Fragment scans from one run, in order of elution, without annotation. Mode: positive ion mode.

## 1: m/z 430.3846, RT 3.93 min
strong (>30%): 311.2838
medium (5-30%): 312.2875 430.3849 105.0419
weak (<5%): 251.0927 313.2877 97.0706 427.2951

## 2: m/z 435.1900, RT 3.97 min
strong (>30%): 105.0409 329.1437 251.0914
medium (5-30%): 330.1455 432.3388 225.0740 106.0449 252.0964 105.0046 433.3441 226.0764 147.0228
weak (<5%): 198.0943 331.1444

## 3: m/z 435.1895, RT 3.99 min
strong (>30%): 329.1433 105.0408 251.0913 432.3384 330.1470
medium (5-30%): 225.0746 433.3418 105.0037 106.0443 252.0941 147.0205 100.0824 79.0217
weak (<5%): 435.1889

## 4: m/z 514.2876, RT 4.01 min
strong (>30%): 280.1013 378.2928 198.0933 153.0286
medium (5-30%): 164.0443 379.2991 396.3015 208.0750 220.0766 180.0773 478.3066 224.0705 460.2974 156.0781

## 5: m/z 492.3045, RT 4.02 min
strong (>30%): 378.2921 146.0573 362.2975 198.0939 390.2947
medium (5-30%): 398.2762 379.2936 406.2890 363.2997 162.0896 460.2956 226.0914 414.2702 130.0600

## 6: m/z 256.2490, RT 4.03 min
strong (>30%): 256.2489
medium (5-30%): 102.0624 88.0447
weak (<5%): 116.0790 95.0549 144.1140 74.0268 155.0847 130.0968 71.0153

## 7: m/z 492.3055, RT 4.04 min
strong (>30%): 378.2933 362.2976 146.0569 198.0937 390.2935
medium (5-30%): 414.2695 162.0911 406.2882 379.2958 398.2767 226.0909 400.2730 363.2999 460.3019

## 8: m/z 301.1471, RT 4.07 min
strong (>30%): 145.0410 223.0957 117.0426
medium (5-30%): 115.0275 224.0996 129.0431 103.0259 205.0811 208.0726 195.0614 105.0397 91.0245 194.0559 180.0721

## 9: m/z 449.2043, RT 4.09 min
strong (>30%): 449.2022
medium (5-30%): 169.0042 184.0268 369.1126

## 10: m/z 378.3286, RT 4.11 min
strong (>30%): 100.0826 109.0729 95.0560 378.3289 154.0992 236.1858 83.0539 238.2006 137.0723
medium (5-30%): 119.0581 93.0391 254.1951 155.0843 121.0738

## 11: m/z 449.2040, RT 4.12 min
strong (>30%): 449.2043
medium (5-30%): 169.0045 184.0287 403.1585
weak (<5%): 105.0414 117.0424 446.3644 185.0345 209.1162

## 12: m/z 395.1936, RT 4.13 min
strong (>30%): 117.0425 362.3344
medium (5-30%): 363.3392 109.0714 100.0816 229.0833 118.0468 131.0233 137.0718 115.0271 219.0996 91.0241 119.0577 95.0546

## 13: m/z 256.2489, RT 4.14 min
strong (>30%): 256.2492
medium (5-30%): 116.0803
weak (<5%): 83.0538 102.0623 130.0978 95.0559 91.0225 149.1126 97.0714 136.0945 172.0668 93.0382

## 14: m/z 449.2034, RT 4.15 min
strong (>30%): 449.2027
medium (5-30%): 184.0297 403.1598
weak (<5%): 417.1732 447.2995 387.1624 169.0052

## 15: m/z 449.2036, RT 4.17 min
strong (>30%): 449.2019
medium (5-30%): 169.0057 184.0300

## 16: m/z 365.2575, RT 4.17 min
strong (>30%): 365.2593 117.0417
medium (5-30%): 119.0580 131.0235 363.1698 91.0234 118.0460
weak (<5%): 231.0995 100.0815 109.0731

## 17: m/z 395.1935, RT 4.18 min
strong (>30%): 117.0421
medium (5-30%): 362.3324 115.0266 119.0567 118.0464 219.0992 363.1673 229.0871 231.0993 217.0828 91.0245 109.0733 133.0772 245.0781

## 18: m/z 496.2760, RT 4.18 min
strong (>30%): 378.2923 460.2990
medium (5-30%): 379.2969 461.3012 380.3067 462.3109
weak (<5%): 414.2690 117.0424 156.0788 381.3134 143.0704 416.2727

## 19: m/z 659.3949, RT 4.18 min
strong (>30%): 173.1110
medium (5-30%): 255.1954 311.2443 174.1146 657.2963 185.1131 277.2066 455.2977 299.1882 209.1021 117.0423
weak (<5%): 657.4227 139.0829 161.0362

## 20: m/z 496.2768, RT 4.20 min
strong (>30%): 378.2924 460.2982 379.2961
medium (5-30%): 380.3078 461.3021 462.3151 156.0791
weak (<5%): 225.1186 400.2740 143.0690 414.2673 416.2682

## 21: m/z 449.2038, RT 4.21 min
strong (>30%): 449.2031
medium (5-30%): 169.0034 184.0284 404.1628 91.0269 403.1596 447.2385

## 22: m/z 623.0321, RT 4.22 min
strong (>30%): 623.0319 540.0040 477.9852
medium (5-30%): 558.0150 393.9639 475.9894 455.9826 413.9715 415.9668 331.9431 541.0071 351.9509 457.9805 289.9301

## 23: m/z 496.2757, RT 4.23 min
strong (>30%): 378.2934 460.2974
medium (5-30%): 380.3085 379.2942 461.3016 462.3097 117.0434 414.2712
weak (<5%): 156.0794 143.0709 381.3086 400.2815 245.0815 416.2725

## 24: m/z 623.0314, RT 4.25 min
strong (>30%): 623.0317 540.0048 477.9857
medium (5-30%): 558.0153 393.9641 475.9897 455.9827 413.9710 415.9666 541.0058 331.9442 351.9496 289.9309 457.9798

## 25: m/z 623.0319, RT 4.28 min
strong (>30%): 623.0317 540.0040 477.9853
medium (5-30%): 558.0146 393.9638 475.9891 455.9832 413.9700 415.9666 331.9437 541.0056 351.9496 289.9308 457.9773

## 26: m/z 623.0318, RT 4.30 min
strong (>30%): 623.0327 540.0046 477.9850
medium (5-30%): 558.0153 393.9633 455.9828 475.9894 413.9706 415.9659 331.9441 538.2568 541.0070 351.9509 565.2430

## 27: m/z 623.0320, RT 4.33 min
strong (>30%): 623.0314 540.0039 477.9853
medium (5-30%): 558.0147 393.9638 475.9895 455.9827 413.9703 415.9654 331.9441 541.0068 351.9507 457.9778 289.9312

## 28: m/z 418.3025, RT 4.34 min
strong (>30%): 350.2962
medium (5-30%): 364.3122 351.2988 120.0755 386.2752 382.3238 365.3163
weak (<5%): 400.2914 388.2729 418.3025 102.0619 88.0445 352.3023 387.2773

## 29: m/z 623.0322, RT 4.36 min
strong (>30%): 623.0317 540.0037 477.9854
medium (5-30%): 558.0150 393.9630 475.9897 455.9824 413.9711 415.9660 331.9436 541.0084 351.9512 289.9301 457.9787

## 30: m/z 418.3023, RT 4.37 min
strong (>30%): 350.2963
medium (5-30%): 364.3120 351.2994 120.0749 365.3163 386.2732 382.3256
weak (<5%): 418.3034 400.2894 102.0623 352.3003 88.0441 388.2699

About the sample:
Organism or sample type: Moorena bouillonii
Acquired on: impact HD
Shrimp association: shrimp
Material: cyanobacterial biomass
Latitude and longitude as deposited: 13.44 N, 144.64 E
Setting: Guam
Extract: dichloromethane-methanol (2:1)
Dataset: Moorena bouillonii extracts
Keywords: Cyanobacterium, Moorena bouillonii
Accession: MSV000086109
